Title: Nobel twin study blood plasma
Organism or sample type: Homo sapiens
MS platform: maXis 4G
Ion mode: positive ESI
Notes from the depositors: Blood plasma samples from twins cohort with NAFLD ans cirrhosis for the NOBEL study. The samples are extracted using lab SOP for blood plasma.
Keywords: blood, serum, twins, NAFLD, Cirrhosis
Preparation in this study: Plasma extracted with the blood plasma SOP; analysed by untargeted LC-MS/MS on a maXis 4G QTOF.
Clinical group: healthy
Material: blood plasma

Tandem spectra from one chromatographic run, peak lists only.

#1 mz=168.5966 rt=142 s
# high [above 30% of base peak]
81.0713 / 84.9601 / 111.0432 / 112.1088 / 128.0414 / 131.9718 / 134.0424 / 144.9549 / 146.0793 / 156.0677 / 160.0930
# mid [5-30%]
125.9884 / 153.0029 / 155.0157 / 163.0151

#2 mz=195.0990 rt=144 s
# high [above 30% of base peak]
135.0454 / 195.0972
# mid [5-30%]
84.9587 / 85.0638 / 105.0662 / 113.9438 / 113.9649 / 119.9508 / 135.0046 / 138.0735 / 143.9221 / 159.1214 / 173.0374 / 176.0361 / 178.9861 / 189.2265

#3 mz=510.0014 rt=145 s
# high [above 30% of base peak]
158.1600 / 247.1003 / 249.0995 / 336.1835 / 337.1902
# mid [5-30%]
109.0286 / 169.9751 / 179.0330 / 180.9270 / 198.0121 / 247.0677 / 282.9497 / 285.9503 / 306.9090 / 327.9966 / 331.2101 / 335.9414 / 336.9899 / 355.4349 / 360.2024 / 384.7090 / 394.0590 / 406.9196 / 425.4672 / 449.9491 / 451.4845 / 456.0058 / 488.9631

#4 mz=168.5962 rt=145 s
# high [above 30% of base peak]
81.0701 / 84.9587 / 86.9518 / 102.9722 / 109.0645 / 114.9535 / 123.1181 / 128.9883 / 140.9492 / 146.0604 / 147.0338 / 150.9329 / 151.0141 / 155.0460 / 160.0936
# mid [5-30%]
145.9920

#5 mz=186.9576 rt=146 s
# high [above 30% of base peak]
84.9597 / 128.9476 / 181.9497
# mid [5-30%]
85.0293 / 105.9351 / 109.0851 / 116.9848 / 123.9499 / 131.9600 / 131.9937 / 134.9987 / 141.0699 / 143.9972 / 144.0459 / 144.9897 / 148.9769 / 151.0576 / 151.0765 / 163.0318 / 163.9336 / 163.9590 / 167.1192 / 168.1061 / 169.0855 / 173.9038 / 181.0144 / 181.0378 / 181.9278

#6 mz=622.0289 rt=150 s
# high [above 30% of base peak]
622.0284
# mid [5-30%]
228.9126 / 243.9418 / 254.9252 / 331.9555 / 393.9665 / 477.9940 / 540.0092
# low [below 5%]
124.9819 / 141.0171 / 186.9215 / 188.8199 / 212.9111 / 225.9327 / 227.9229 / 248.9148 / 263.9475 / 268.9894 / 285.9570 / 309.9562 / 311.9465 / 353.9625 / 412.0060 / 415.9685 / 446.9592 / 488.9395 / 541.0138 / 558.0238

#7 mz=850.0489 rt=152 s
# high [above 30% of base peak]
807.9976
# mid [5-30%]
95.0827 / 183.9517 / 209.9482 / 210.9205 / 213.9758 / 236.9664 / 245.9341 / 246.9227 / 248.9188 / 265.9795 / 266.9327 / 291.9453 / 335.9593 / 347.0164 / 532.3418 / 540.4949 / 543.9617 / 563.9705 / 612.9112 / 618.7754 / 644.0141 / 675.9761 / 686.9329 / 807.9253 / 809.0092 / 810.0070 / 850.0375

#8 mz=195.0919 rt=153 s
# high [above 30% of base peak]
135.0460 / 195.0901
# mid [5-30%]
95.0877 / 111.0813 / 113.9402 / 114.9684 / 124.9595 / 138.0601 / 139.0399 / 150.0881 / 153.0910 / 154.1010 / 159.1027 / 178.0327 / 188.9964
# low [below 5%]
83.0613 / 125.0003 / 136.0517

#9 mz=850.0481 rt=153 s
# high [above 30% of base peak]
808.0017
# mid [5-30%]
237.1145 / 319.9374 / 431.9461 / 485.9453 / 518.9544 / 600.8407 / 653.7159 / 705.8136 / 746.7542 / 761.7021 / 809.0070 / 850.0533
# low [below 5%]
168.0262 / 173.9666 / 183.9577 / 210.1197 / 238.9497 / 296.9055 / 303.1168 / 312.8887 / 329.9799 / 355.9529 / 435.0103 / 583.9710 / 675.9813 / 693.9893 / 766.9509

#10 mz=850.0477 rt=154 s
# high [above 30% of base peak]
808.0041 / 809.0016
# mid [5-30%]
226.9975 / 227.9196 / 228.1897 / 237.9656 / 245.9315 / 265.0814 / 299.9250 / 364.0202 / 465.5587 / 473.9176 / 564.9571 / 675.9619 / 676.0004 / 808.4030 / 850.0417
# low [below 5%]
185.9462 / 231.9417 / 236.9735 / 246.9201 / 298.3412 / 309.9925 / 388.9814 / 412.7857 / 622.8875 / 686.2056 / 762.8597

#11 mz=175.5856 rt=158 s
# high [above 30% of base peak]
92.9000 / 97.0411 / 98.0977 / 106.9931 / 117.0271 / 133.9277 / 151.9399 / 153.0885 / 156.9615 / 157.9886 / 158.1008 / 165.0671 / 169.9472

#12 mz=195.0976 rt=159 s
# high [above 30% of base peak]
195.0968
# mid [5-30%]
81.0702 / 84.9601 / 89.0550 / 125.0600 / 125.9636 / 127.1197 / 130.9654 / 135.0469 / 135.9400 / 139.0679 / 143.0401 / 155.0707 / 160.0472 / 169.1329 / 173.0115 / 186.0258 / 190.9958

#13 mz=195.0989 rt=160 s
# high [above 30% of base peak]
106.9771 / 107.0736 / 120.9976 / 135.0441 / 138.0669 / 140.9511 / 143.9736 / 154.9853 / 163.0432 / 170.9843 / 176.9553 / 178.8522
# mid [5-30%]
119.0445 / 149.9588 / 172.9741

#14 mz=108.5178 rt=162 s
# high [above 30% of base peak]
87.0041 / 96.0092
# mid [5-30%]
77.9970 / 85.0077 / 90.9023 / 95.0116 / 95.0322 / 96.1209 / 104.9945 / 105.0146

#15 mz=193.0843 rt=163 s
# high [above 30% of base peak]
150.9305 / 193.0842
# mid [5-30%]
82.0250 / 84.9608 / 108.9131 / 115.9585 / 120.0561 / 126.9998 / 132.0015 / 135.0469 / 138.0653 / 141.9805 / 142.0736 / 145.9515 / 147.9466 / 147.9995 / 151.9335 / 152.9694 / 155.1060 / 168.9457 / 169.9619 / 174.9599 / 181.8692 / 184.9320 / 189.0106
# low [below 5%]
129.9712

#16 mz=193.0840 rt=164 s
# high [above 30% of base peak]
193.0837
# mid [5-30%]
79.0619 / 99.0470 / 108.9910 / 118.9431 / 121.0669 / 131.9753 / 132.9309 / 133.0671 / 134.9922 / 146.9654 / 147.1191 / 150.9336 / 151.9420 / 164.9555 / 166.9910 / 168.0770 / 168.9500 / 169.9660 / 172.9626 / 173.0510
# low [below 5%]
138.0608

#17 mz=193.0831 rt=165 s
# high [above 30% of base peak]
193.0831
# mid [5-30%]
102.0645 / 108.9907 / 114.9754 / 134.0731 / 134.1321 / 135.0461 / 136.0472 / 140.9953 / 146.0603 / 147.0027 / 150.9406 / 150.9710 / 167.0372 / 168.9467 / 169.9635 / 170.9773

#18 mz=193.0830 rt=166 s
# high [above 30% of base peak]
193.0829
# mid [5-30%]
80.9885 / 81.0704 / 85.0639 / 99.0425 / 108.9140 / 114.9974 / 115.9548 / 116.9663 / 118.9762 / 128.0039 / 131.0729 / 135.0440 / 148.9927 / 150.0132 / 150.9351 / 150.9776 / 152.9029 / 158.0328 / 163.0605 / 166.9256 / 170.9780 / 174.9817 / 175.0880 / 179.0222

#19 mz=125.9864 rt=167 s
# high [above 30% of base peak]
84.9601
# mid [5-30%]
98.9865 / 108.0433 / 112.9926 / 114.9471 / 117.9593 / 120.9844
# low [below 5%]
75.0235

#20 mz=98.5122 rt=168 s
# high [above 30% of base peak]
87.0041 / 96.0095
# mid [5-30%]
77.9995 / 80.9755 / 88.0028 / 90.9508 / 95.0095

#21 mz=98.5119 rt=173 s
# high [above 30% of base peak]
87.0053 / 96.0097
# mid [5-30%]
81.0154 / 85.0208 / 88.0212 / 94.0308 / 95.0097 / 95.9831 / 96.9998

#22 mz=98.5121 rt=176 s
# high [above 30% of base peak]
87.0050 / 96.0080
# mid [5-30%]
78.0004 / 82.9969 / 88.0229 / 94.0278 / 97.0097

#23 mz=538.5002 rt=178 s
# high [above 30% of base peak]
498.4883 / 507.4999
# mid [5-30%]
129.0180 / 175.1223 / 212.9753 / 218.9426 / 233.9563 / 239.9404 / 250.9108 / 263.0448 / 338.9208 / 368.1927 / 370.0142 / 372.7838 / 416.0928 / 424.4826 / 425.4990 / 427.9306 / 437.1772 / 464.9998 / 477.0808 / 488.9984 / 508.0050 / 508.3599 / 517.0189 / 518.2442 / 518.9845 / 535.9460

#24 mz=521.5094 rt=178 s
# high [above 30% of base peak]
498.4934 / 507.4963
# mid [5-30%]
139.0039 / 141.0688 / 160.0088 / 167.9388 / 199.0387 / 228.1186 / 230.9783 / 279.7933 / 294.9490 / 305.9903 / 312.8987 / 321.9234 / 339.9374 / 353.0367 / 395.4813 / 413.8092 / 444.9325 / 451.4065 / 451.4895 / 461.0132 / 468.9913 / 486.0242 / 498.7070 / 499.2067 / 500.4922 / 507.9973

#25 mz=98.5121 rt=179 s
# high [above 30% of base peak]
77.9986 / 87.0042 / 96.0085 / 97.0107
# mid [5-30%]
80.9460 / 82.0626 / 96.0505

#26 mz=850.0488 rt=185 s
# high [above 30% of base peak]
808.0004
# mid [5-30%]
154.9928 / 160.0174 / 164.9601 / 181.0867 / 182.9715 / 183.9509 / 205.0915 / 229.0893 / 232.9215 / 267.0075 / 287.9982 / 317.9379 / 319.9474 / 362.0837 / 388.8911 / 392.8704 / 411.9429 / 424.7169 / 450.7495 / 451.9573 / 563.4964 / 658.9153 / 676.9974 / 692.7540 / 713.0833 / 808.9983 / 850.0431

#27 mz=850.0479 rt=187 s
# high [above 30% of base peak]
807.9991
# mid [5-30%]
175.9944 / 207.9563 / 228.9032 / 245.9418 / 265.0208 / 351.9315 / 359.9499 / 431.9440 / 602.1815 / 655.9592 / 680.6119 / 808.0724 / 809.0037 / 850.0538
# low [below 5%]
87.0547 / 212.9171 / 230.9259 / 322.9291 / 343.3413 / 434.9438 / 508.6136 / 670.7574 / 720.3890 / 753.6894 / 755.8945 / 765.4991 / 800.4924

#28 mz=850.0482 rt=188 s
# high [above 30% of base peak]
807.9982
# mid [5-30%]
139.0229 / 154.9982 / 228.9106 / 236.9633 / 250.9135 / 264.1419 / 265.9641 / 292.9724 / 301.0731 / 372.9201 / 451.0235 / 451.9635 / 456.3785 / 471.5702 / 511.8846 / 518.2703 / 525.8395 / 543.9645 / 584.9190 / 635.9586 / 676.0187 / 676.9872 / 677.7275 / 733.3924 / 807.8770 / 808.9977 / 850.0511

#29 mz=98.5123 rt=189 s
# high [above 30% of base peak]
87.0046 / 96.0093
# mid [5-30%]
77.9985 / 89.9864 / 90.0289 / 96.9959
# low [below 5%]
88.0218 / 89.9400

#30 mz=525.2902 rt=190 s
# high [above 30% of base peak]
525.2878
# mid [5-30%]
91.0513 / 129.1026 / 130.9980 / 161.0123 / 161.1638 / 163.1112 / 194.8605 / 204.9452 / 229.0747 / 305.9796 / 312.1334 / 320.8965 / 347.1971 / 357.0242 / 362.9763 / 363.7840 / 380.8674 / 405.8069 / 408.4559 / 408.8490 / 419.4254 / 449.0980 / 492.1471 / 495.2744 / 498.4867 / 507.4927 / 508.4983
